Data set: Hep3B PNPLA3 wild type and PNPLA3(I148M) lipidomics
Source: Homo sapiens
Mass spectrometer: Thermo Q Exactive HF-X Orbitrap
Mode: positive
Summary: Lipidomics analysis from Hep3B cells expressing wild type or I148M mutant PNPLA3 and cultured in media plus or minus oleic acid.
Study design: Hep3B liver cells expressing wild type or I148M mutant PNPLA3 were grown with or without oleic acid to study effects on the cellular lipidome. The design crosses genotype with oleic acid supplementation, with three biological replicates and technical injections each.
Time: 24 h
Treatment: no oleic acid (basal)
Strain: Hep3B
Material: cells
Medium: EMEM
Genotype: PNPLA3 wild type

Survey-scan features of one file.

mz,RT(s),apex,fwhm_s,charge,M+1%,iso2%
839.6644,1091,3.4e6,5,1,64,16
652.6600,1091,1.7e6,6,1,51,15
711.5685,1091,1.6e6,7,1,52,14
1488.9896,1091,6.0e5,8,1,78,-
674.6448,1091,4.8e5,5,1,49,-
1438.9747,1092,1.3e6,12,1,88,-
880.6774,1092,7.8e5,6,1,47,-
671.5757,1092,5.5e5,9,1,61,-
1388.9594,1093,5.0e6,11,1,84,38
1371.9326,1094,8.3e5,10,1,90,40
1276.3531,1094,7.5e5,5,1,108,-
1393.9125,1094,6.2e5,9,1,95,41
602.6233,1095,4.9e5,4,-,-,-
788.6755,1097,1.8e6,8,1,58,18
762.6599,1097,1.2e6,6,1,62,-
838.7488,1097,9.7e5,6,1,60,-
793.6323,1097,6.2e5,7,1,50,-
681.5941,1097,5.7e5,17,1,41,-
1464.9900,1098,3.3e6,10,1,95,-
1419.9268,1098,1.3e6,9,1,96,59
664.6608,1099,4.0e6,6,-,-,-
646.6498,1099,3.4e6,6,1,47,18
1397.9478,1099,2.1e6,9,1,91,45
708.6972,1099,6.0e5,6,-,-,-
743.6152,1100,2.1e6,9,-,-,-
759.5911,1100,5.9e5,8,-,-,-
712.6445,1101,4.0e6,7,1,54,17
696.6499,1101,2.4e6,6,1,48,-
722.6656,1101,1.3e6,7,1,66,17
423.3828,1101,7.7e5,6,-,-,-
727.6191,1101,6.7e5,7,1,47,-
493.4249,1101,5.5e5,7,1,35,-
313.2735,1101,5.4e5,9,-,-,-
652.6599,1102,2.0e6,5,1,52,-
940.7388,1104,1.4e6,4,1,70,-
744.6188,1104,1.0e6,9,1,26,-
871.7360,1104,9.3e5,11,-,-,-
890.7226,1104,5.5e5,7,1,75,44
1423.9632,1105,3.4e6,8,1,79,41
1491.0057,1105,2.7e6,14,1,85,-
1445.9413,1105,1.8e6,9,1,89,53
866.7791,1105,1.8e6,5,1,79,29
898.7240,1105,1.2e6,23,1,62,17
687.5707,1105,1.1e6,7,1,46,-
549.4873,1105,1.0e6,11,1,35,-
573.4873,1105,8.8e5,18,1,46,-
551.5034,1105,7.5e5,13,1,46,-
662.6812,1105,7.2e5,4,-,-,-
967.7571,1105,6.9e5,4,1,53,-
893.7922,1105,6.8e5,7,1,62,-
864.7046,1105,6.5e5,10,-,-,-
891.7791,1105,6.1e5,12,-,-,-
916.7379,1105,5.9e5,6,1,85,-
840.7639,1106,1.4e6,5,1,48,16
1032.8199,1106,7.7e5,10,1,68,32
966.7536,1106,6.0e5,6,-,-,-
846.7261,1106,5.0e5,6,-,-,-
369.3513,1107,2.2e6,10,1,36,-
1058.8352,1108,1.0e6,8,1,67,-
750.7327,1108,5.2e5,4,-,-,-
1402.9752,1109,2.0e6,8,1,93,40
845.6618,1109,7.3e5,8,-,-,-
760.6914,1109,7.2e5,151,-,-,-
814.6913,1110,5.6e6,6,-,-,-
840.7072,1110,3.7e6,7,1,77,36
887.6881,1110,1.7e6,5,1,64,21
903.6616,1110,1.7e6,5,1,57,26
830.6971,1110,1.0e6,27,-,-,-
599.5032,1110,1.0e6,14,1,46,-
909.7428,1110,8.5e5,5,1,67,-
696.6501,1110,5.5e5,10,-,-,-
1449.9790,1111,1.9e6,8,1,88,43
864.7640,1111,1.1e6,11,1,68,-
865.7093,1111,1.1e6,5,-,-,-
819.6462,1111,9.7e5,6,1,65,-
518.4930,1111,8.6e5,5,-,-,-
776.7481,1111,7.7e5,5,1,62,-
670.6339,1111,7.4e5,8,1,43,-
1471.9555,1112,9.5e5,11,1,106,68
914.7808,1112,8.2e5,5,1,92,-
789.6792,1112,6.6e5,5,-,-,-
804.6822,1113,1.7e6,21,1,53,-
876.8020,1113,1.6e6,4,1,55,-
902.8177,1113,1.5e6,4,1,72,-
383.3306,1113,1.2e6,5,-,-,-
888.7644,1113,1.0e6,6,1,69,-
838.7486,1113,9.7e5,10,-,-,-
1350.3711,1113,6.8e5,4,1,109,-
893.7218,1113,6.3e5,5,-,-,-
850.7858,1113,6.2e5,5,-,-,-
831.7016,1113,5.1e5,25,-,-,-
1428.9900,1115,3.1e6,9,1,78,38
1364.9593,1115,1.1e6,12,-,-,-
269.2261,1115,1.0e6,4,-,-,-
785.6066,1115,8.1e5,7,-,-,-
522.5605,1115,6.1e5,4,-,-,-
769.6311,1116,2.6e6,9,1,50,14
658.6470,1116,1.4e6,5,1,49,-
680.7034,1116,1.1e6,4,1,47,-
840.7632,1116,6.0e5,4,1,50,-
1411.9651,1116,5.0e5,13,-,-,-
1365.9629,1117,7.9e5,14,-,-,-
872.7104,1118,2.8e6,34,1,59,21
1390.9749,1119,6.6e6,12,1,83,39
916.7387,1119,2.2e6,5,1,71,-
1373.9480,1119,1.1e6,12,1,76,37
802.6929,1119,6.5e5,14,1,58,-
1395.9273,1119,5.5e5,11,1,102,-
921.6951,1119,5.3e5,4,-,-,-
660.6649,1120,5.6e6,7,1,53,14
700.6579,1120,3.0e6,7,1,55,-
1455.0055,1120,2.2e6,9,1,90,46
942.7545,1120,1.6e6,7,1,80,33
722.7128,1120,1.1e6,6,1,54,-
1517.0212,1120,1.1e6,10,1,107,-
716.6301,1120,5.7e5,9,-,-,-
846.6952,1121,3.2e6,27,1,51,19
864.7640,1121,8.7e5,9,-,-,-
369.3513,1122,3.7e6,10,1,27,-
1393.9853,1122,8.1e5,12,-,-,-
811.6214,1123,7.4e5,9,1,67,27
837.6371,1123,7.0e5,5,-,-,-
1399.9634,1124,4.1e6,9,1,86,35
795.6465,1124,2.6e6,8,1,55,18
1421.9407,1124,1.8e6,9,1,88,-
663.5707,1124,1.2e6,6,1,51,-
277.2160,1124,8.3e5,8,-,-,-
512.3005,1124,6.4e5,83,-,-,-
871.6780,1124,2.6e6,6,-,-,-
726.6598,1124,1.5e6,7,1,56,18
861.6359,1124,1.1e6,6,1,45,-
757.6307,1124,9.5e5,9,1,46,19
828.7083,1124,9.2e5,8,-,-,-
887.6510,1124,9.2e5,6,1,56,-
941.8031,1124,7.1e5,14,1,67,-
731.6165,1124,6.4e5,4,1,68,-
685.5546,1124,5.2e5,8,1,59,-
893.7403,1125,5.1e6,11,-,-,-
752.6758,1125,4.4e6,8,1,55,16
845.6622,1125,3.1e6,6,-,-,-
1519.0342,1125,8.5e5,17,1,93,-
295.2265,1125,8.0e5,9,-,-,-
922.7225,1125,7.6e5,17,-,-,-
898.6949,1125,5.3e5,11,-,-,-
573.4872,1126,1.3e6,13,-,-,-
383.3305,1127,5.8e6,5,1,25,-
967.8192,1127,1.2e6,20,1,66,-
890.7784,1127,5.6e5,18,-,-,-
1425.9785,1128,6.2e6,10,1,87,44
1493.0208,1128,5.2e6,18,1,83,-
1447.9558,1128,2.8e6,10,1,88,-
764.7472,1128,7.8e5,4,-,-,-
776.7486,1128,7.4e5,10,1,66,-
1482.0262,1128,5.6e5,9,-,-,-
894.8099,1129,1.3e6,7,1,70,30
750.7330,1129,4.8e5,4,-,-,-
790.7607,1130,7.8e5,5,1,54,-
574.4904,1130,6.1e5,11,-,-,-
883.7331,1130,4.9e5,13,-,-,-
892.7385,1131,6.1e6,12,-,-,-
897.6938,1131,1.0e6,12,-,-,-
892.7944,1131,9.7e5,13,1,76,-
858.6933,1131,5.8e5,11,-,-,-
854.7241,1132,1.2e6,17,1,78,-
868.7938,1132,1.1e6,6,1,57,-
969.7697,1132,2.3e6,5,1,61,-
968.7708,1132,2.2e6,5,-,-,-
866.7793,1132,1.2e6,6,1,75,-
1473.9707,1133,2.0e6,9,1,96,-
1404.9898,1133,1.6e6,10,1,73,34
947.7100,1133,1.3e6,5,1,70,-
599.5031,1133,9.4e5,16,1,46,-
1451.9938,1134,3.7e6,10,1,101,42
804.7104,1134,2.6e6,27,-,-,-
809.6621,1134,5.3e5,17,-,-,-
778.6912,1135,3.9e6,19,1,59,-
783.6452,1136,9.0e5,8,1,57,-
680.6908,1136,5.3e5,5,-,-,-
1413.9786,1137,5.0e5,12,-,-,-
1431.0054,1138,4.3e6,10,1,82,37
847.6761,1138,2.7e6,7,1,63,-
821.6625,1139,4.5e6,5,1,61,-
837.6368,1139,1.5e6,5,1,48,-
863.6505,1139,7.6e5,8,1,66,-
898.7589,1139,5.6e5,5,-,-,-
940.8822,1139,5.5e5,5,-,-,-
899.7624,1139,5.3e5,5,1,48,-
868.7927,1140,1.1e6,4,1,51,-
896.7106,1140,9.9e5,5,1,64,-
1478.0104,1140,7.8e5,10,1,96,-
795.6472,1141,1.7e6,6,1,63,-
873.6942,1141,1.7e6,6,-,-,-
907.7256,1141,5.5e5,16,1,63,-
849.6859,1141,5.5e5,7,-,-,-
875.6999,1141,5.3e5,5,-,-,-
1495.0364,1141,6.2e6,10,1,82,41
889.6676,1141,6.0e5,6,1,62,-
217.1045,1142,7.5e5,15,-,-,-
1439.9973,1142,6.5e5,12,-,-,-
904.8296,1142,6.4e5,16,-,-,-
709.6216,1142,6.1e5,7,-,-,-
813.6366,1143,4.5e6,17,1,55,20
1457.0209,1143,4.3e6,10,1,86,45
809.7419,1143,1.1e6,8,-,-,-
367.3355,1143,8.5e5,9,-,-,-
1366.9750,1143,7.9e5,12,1,101,-
760.6741,1143,7.1e5,6,-,-,-
297.2419,1143,5.7e5,9,-,-,-
800.6841,1143,5.6e5,18,-,-,-
279.0931,1143,5.2e5,8,-,-,-
547.4716,1144,3.7e6,11,1,39,-
848.7332,1144,3.3e6,12,1,59,20
1392.9895,1144,2.9e6,12,1,87,42
575.5030,1144,2.5e6,16,1,50,-
1541.3656,1144,2.0e6,6,1,104,59
1402.9824,1144,1.9e6,13,-,-,-
1520.3036,1144,1.7e6,5,1,96,64
1546.3183,1144,1.5e6,7,1,97,58
1568.3845,1144,1.3e6,6,1,61,-
682.6140,1144,9.1e5,5,-,-,-
1424.9637,1144,8.3e5,12,-,-,-
1567.3813,1144,7.8e5,10,-,-,-
776.5727,1144,6.3e5,33,-,-,-
1594.4001,1144,6.1e5,16,-,-,-
226.9513,1144,5.0e5,15,-,-,-
549.4875,1145,6.0e6,7,1,35,-
822.7164,1145,5.8e6,7,1,55,18
787.6215,1145,5.7e6,7,1,62,23
493.4248,1145,4.7e6,7,1,33,-
523.4723,1145,4.2e6,5,1,33,-
467.4092,1145,3.8e6,6,1,41,-
1515.3501,1145,2.4e6,5,1,122,60
761.6073,1145,2.3e6,5,1,59,28
796.7002,1145,2.2e6,5,1,56,-
994.7847,1145,2.1e6,5,1,82,42
805.7130,1145,1.9e6,23,-,-,-
1489.3350,1145,1.5e6,5,1,107,65
1494.2889,1145,1.2e6,5,1,80,44
760.5220,1145,8.7e5,5,-,-,-
772.9372,1145,8.6e5,5,-,-,-
1572.3378,1145,8.0e5,7,1,89,61
645.6282,1145,6.4e5,14,-,-,-
786.2226,1145,5.8e5,5,-,-,-
557.4450,1145,5.6e5,29,-,-,-
703.5399,1145,4.9e5,16,-,-,-
761.5155,1145,4.9e5,4,-,-,-
520.5084,1146,4.3e6,5,1,42,-
854.7229,1146,2.2e6,5,1,69,-
808.7393,1146,1.9e6,8,-,-,-
906.7543,1146,1.6e6,9,1,69,-
802.7649,1146,1.4e6,9,-,-,-
776.7492,1146,1.1e6,5,1,54,-
724.6818,1146,1.0e6,5,-,-,-
750.6966,1146,9.9e5,5,-,-,-
782.7215,1146,9.1e5,6,1,55,-
1460.0317,1146,8.2e5,9,-,-,-
878.8160,1146,7.9e5,9,-,-,-
1500.4092,1146,7.2e5,4,-,-,-
1375.9637,1146,7.0e5,12,-,-,-
383.3306,1146,6.4e5,5,-,-,-
1521.0501,1146,5.9e5,15,-,-,-
778.7636,1147,2.5e6,5,1,50,17
1423.9593,1147,9.7e5,10,-,-,-
973.7263,1147,9.3e5,5,1,84,-
923.7112,1147,8.2e5,7,1,57,-
391.2835,1147,5.9e5,84,-,-,-
1423.0204,1147,5.5e5,14,-,-,-
956.7688,1147,5.1e5,13,-,-,-
804.7780,1148,2.6e6,5,1,55,19
944.7695,1149,5.0e6,9,1,71,-
1483.0359,1149,9.1e5,8,1,91,-
1403.9857,1149,8.6e5,11,-,-,-
1593.3949,1149,5.0e5,11,-,-,-
1401.9787,1149,1.9e6,12,-,-,-
1422.0160,1149,1.7e6,12,-,-,-
519.4402,1149,1.4e6,15,1,51,-
892.7383,1149,1.3e6,6,-,-,-
875.7526,1149,1.0e6,8,1,36,-
546.5240,1149,6.0e5,4,-,-,-
1522.0563,1149,4.8e5,5,-,-,-
1449.9715,1150,2.2e6,10,1,103,-
518.4928,1150,1.9e6,5,1,38,-
573.4869,1150,1.2e6,10,1,42,-
546.2847,1150,6.6e5,82,-,-,-
883.7569,1150,5.0e5,4,-,-,-
901.7130,1150,4.9e5,7,-,-,-
950.7823,1150,4.9e5,4,-,-,-
330.2636,1150,4.7e5,97,-,-,-
1427.9934,1151,5.4e6,10,1,86,42
847.6769,1152,5.4e6,5,1,47,-
873.6929,1152,4.7e6,7,1,67,-
601.5183,1152,2.7e6,13,-,-,-
889.6672,1152,1.9e6,6,1,58,-
898.7532,1152,1.3e6,5,1,48,-
863.6502,1152,1.1e6,4,-,-,-
865.6609,1152,7.7e5,4,-,-,-
925.7688,1152,7.2e5,5,-,-,-
1475.9845,1155,2.5e6,11,1,85,45
817.7099,1155,2.0e6,5,-,-,-
602.5218,1155,1.2e6,15,-,-,-
1454.0099,1156,5.5e6,10,1,85,39
577.5182,1156,2.4e6,5,1,39,-
724.6804,1156,1.2e6,4,-,-,-
698.6652,1156,1.1e6,6,-,-,-
1661.3496,1156,5.2e5,4,-,-,-
1497.9685,1156,4.9e5,5,1,70,89
713.5499,1157,1.3e6,4,1,62,-
577.4243,1157,1.3e6,4,-,-,-
1744.4049,1157,1.3e6,4,-,-,-
535.3776,1157,1.1e6,6,1,51,-
1655.3924,1157,1.1e6,4,1,96,77
214.4055,1157,1.1e6,5,-,-,-
739.5672,1157,8.9e5,7,1,56,-
727.5651,1157,8.1e5,4,-,-,-
523.3775,1157,8.0e5,4,-,-,-
992.8433,1157,5.6e5,4,1,48,-
936.7424,1157,3.6e6,6,1,71,-
901.6463,1157,3.5e6,6,1,62,27
830.7246,1157,2.9e6,23,1,56,-
1250.1354,1157,1.6e6,4,1,68,-
603.4397,1157,1.4e6,4,1,39,-
671.5028,1157,1.4e6,4,-,-,-
781.6128,1157,1.3e6,4,1,73,-
645.4876,1157,1.2e6,4,-,-,-
467.3150,1157,1.2e6,4,1,42,-
664.6960,1157,1.0e6,5,-,-,-
1267.1541,1157,1.0e6,5,1,100,-
659.5070,1157,9.3e5,8,-,-,-
441.2988,1157,8.2e5,8,-,-,-
399.2516,1157,7.9e5,8,-,-,-
455.3147,1157,7.5e5,4,-,-,-
1682.4091,1157,7.0e5,4,-,-,-
509.3620,1157,6.7e5,4,-,-,-
591.4401,1157,6.7e5,5,-,-,-
373.2368,1157,6.1e5,4,-,-,-
205.0745,1157,5.8e5,20,-,-,-
237.1118,1157,5.8e5,4,-,-,-
331.1898,1157,4.8e5,4,-,-,-
551.5029,1158,2.8e6,5,1,32,-
932.7692,1158,7.5e5,13,1,81,-
1407.0034,1158,7.1e5,13,1,77,-
424.3628,1158,5.4e5,48,-,-,-
1230.1682,1158,5.3e5,5,-,-,-
383.3303,1158,5.3e5,5,-,-,-
996.8002,1159,2.3e6,8,1,79,41
949.7251,1159,2.0e6,4,1,75,-
965.6991,1159,9.4e5,4,-,-,-
1000.7986,1159,5.5e5,4,-,-,-
1433.0200,1160,2.0e6,12,1,89,47
975.7407,1160,1.1e6,7,1,51,27
599.5028,1160,8.4e5,7,-,-,-
866.7787,1160,6.1e5,4,-,-,-
1574.4279,1160,5.7e5,4,-,-,-
1497.0510,1161,3.0e6,10,1,82,43
900.7639,1161,1.2e6,13,1,83,-
1222.1047,1161,6.2e5,9,1,121,-
1565.4118,1161,6.2e5,4,1,105,-
991.7148,1161,5.0e5,6,-,-,-
811.6779,1162,5.1e6,14,1,53,28
866.6695,1162,1.6e6,9,-,-,-
862.7480,1162,1.3e6,14,-,-,-
886.7854,1162,5.4e5,4,-,-,-
839.6522,1163,2.4e6,13,1,55,-
874.7487,1163,1.6e6,11,-,-,-
827.6515,1163,1.6e6,13,-,-,-
801.6362,1163,1.6e6,8,1,73,-
550.4909,1163,1.2e6,10,-,-,-
561.4873,1163,1.0e6,8,1,58,-
218.2111,1163,8.5e5,10,-,-,-
211.1326,1163,8.0e5,35,-,-,-
822.7512,1163,6.9e5,7,1,70,-
887.7881,1163,5.5e5,6,-,-,-
659.5993,1163,4.8e5,29,-,-,-
785.6623,1164,6.2e6,7,1,61,17
856.7384,1164,5.8e6,11,1,63,-
1459.0355,1164,3.3e6,11,1,95,48
535.4716,1164,2.1e6,7,1,35,-
495.4404,1164,1.4e6,6,1,32,-
509.4564,1164,1.2e6,5,-,-,-
545.4562,1164,1.1e6,8,1,54,-
936.7960,1164,1.1e6,8,-,-,-
1696.4474,1164,8.8e5,4,1,39,-
563.5029,1164,8.6e5,5,-,-,-
790.6913,1164,7.0e5,4,-,-,-
986.8826,1164,6.5e5,123,-,-,-
595.4715,1164,5.7e5,4,-,-,-
861.6946,1164,5.0e5,8,-,-,-
889.6673,1164,4.4e6,5,1,69,-
915.6832,1164,4.1e6,7,1,58,-
924.7658,1164,2.8e6,5,1,58,-
950.7783,1164,2.7e6,6,1,64,-
523.4717,1164,2.6e6,8,1,40,-
836.7309,1164,2.1e6,6,1,58,-
507.4404,1164,1.5e6,7,1,33,-
911.7706,1164,1.2e6,9,1,57,-
214.4053,1164,1.1e6,5,-,-,-
338.3413,1164,8.9e5,134,-,-,-
1582.4002,1164,6.0e5,4,-,-,-
513.4187,1164,5.2e5,16,-,-,-
1633.4216,1164,5.2e5,4,-,-,-
